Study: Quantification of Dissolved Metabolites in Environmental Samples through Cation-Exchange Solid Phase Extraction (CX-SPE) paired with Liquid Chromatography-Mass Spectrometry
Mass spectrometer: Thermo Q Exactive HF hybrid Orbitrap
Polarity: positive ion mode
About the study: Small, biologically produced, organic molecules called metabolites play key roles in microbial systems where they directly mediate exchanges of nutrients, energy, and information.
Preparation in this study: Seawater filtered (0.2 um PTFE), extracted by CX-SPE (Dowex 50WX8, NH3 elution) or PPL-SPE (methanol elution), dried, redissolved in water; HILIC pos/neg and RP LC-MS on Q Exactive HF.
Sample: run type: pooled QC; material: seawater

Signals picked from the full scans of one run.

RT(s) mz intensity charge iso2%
73 94.053 1.9e4 - -
73 193.159 1.7e4 - -
73 432.388 1.7e4 - -
74 474.144 2.9e4 - -
74 95.050 2.0e4 - -
74 314.179 1.7e4 - -
75 405.054 7.4e4 - -
75 446.168 7.4e4 - -
75 438.179 2.8e4 - -
75 61.049 2.6e4 - -
75 251.055 2.3e4 - -
75 445.667 2.3e4 - -
75 227.183 2.0e4 - -
75 352.321 2.0e4 - -
75 149.060 1.9e4 - -
75 82.946 1.7e4 - -
75 453.190 1.7e4 - -
75 164.093 1.3e4 - -
76 503.124 6.0e4 - -
76 467.147 3.6e4 - -
76 226.122 2.7e4 - -
76 252.049 2.5e4 - -
76 177.113 2.2e4 - -
76 281.150 1.9e4 - -
76 354.337 1.8e4 - -
76 194.129 1.8e4 - -
76 461.272 1.8e4 - -
76 240.142 1.8e4 - -
76 228.215 1.7e4 - -
76 147.092 1.7e4 - -
77 420.121 7.4e4 - -
77 133.064 5.1e4 - -
77 399.972 3.0e4 - -
77 366.211 2.7e4 - -
77 158.118 2.4e4 - -
77 141.066 1.9e4 - -
77 82.049 1.8e4 - -
77 88.059 1.7e4 - -
77 82.053 1.7e4 - -
77 656.253 4.1e4 - -
77 126.086 3.7e4 - -
77 236.082 2.9e4 - -
77 161.096 2.3e4 - -
77 382.201 2.1e4 - -
77 550.709 1.9e4 - -
77 184.181 1.5e4 - -
78 245.079 3.0e4 - -
78 215.103 2.0e4 - -
79 406.057 2.4e4 - -
79 100.051 1.8e4 - -
80 126.078 3.4e4 - -
80 150.113 2.1e4 - -
80 143.154 1.7e4 - -
81 776.232 2.8e4 1 -
81 131.082 1.6e4 - -
82 554.177 6.1e4 - -
82 628.195 5.5e4 - -
83 702.215 4.3e4 - -
83 629.196 3.7e4 1 -
83 555.177 3.7e4 - -
83 703.215 3.6e4 - -
83 463.131 3.1e4 - -
83 480.158 3.0e4 - -
83 663.453 1.9e4 - -
83 251.223 1.7e4 - -
84 413.988 8.4e4 - -
84 440.153 7.5e4 1 -
84 223.064 4.1e4 - -
84 356.132 3.4e4 - -
84 297.083 3.0e4 - -
84 389.112 2.8e4 - -
84 578.274 2.7e4 - -
84 134.071 2.6e4 - -
84 261.121 1.5e4 - -
85 721.507 8.4e4 1 -
85 680.480 3.1e4 - -
85 506.040 2.5e4 - -
85 166.086 2.3e4 - -
85 299.160 2.3e4 - -
85 152.118 2.2e4 - -
85 182.190 2.2e4 - -
85 376.259 2.1e4 - -
85 410.183 1.9e4 - -
85 273.254 1.6e4 - -
85 234.185 1.6e4 - -
86 386.153 8.2e4 1 -
86 175.098 2.1e4 - -
86 364.212 2.1e4 - -
86 358.234 2.1e4 - -
86 209.129 1.6e4 - -
87 195.113 2.2e4 - -
87 345.181 2.1e4 - -
87 165.139 1.8e4 - -
87 152.071 1.5e4 - -
88 393.286 5.4e4 - -
88 432.118 2.9e4 - -
88 434.313 2.7e4 - -
88 177.113 2.4e4 - -
88 145.986 1.6e4 - -
88 157.170 1.3e4 - -
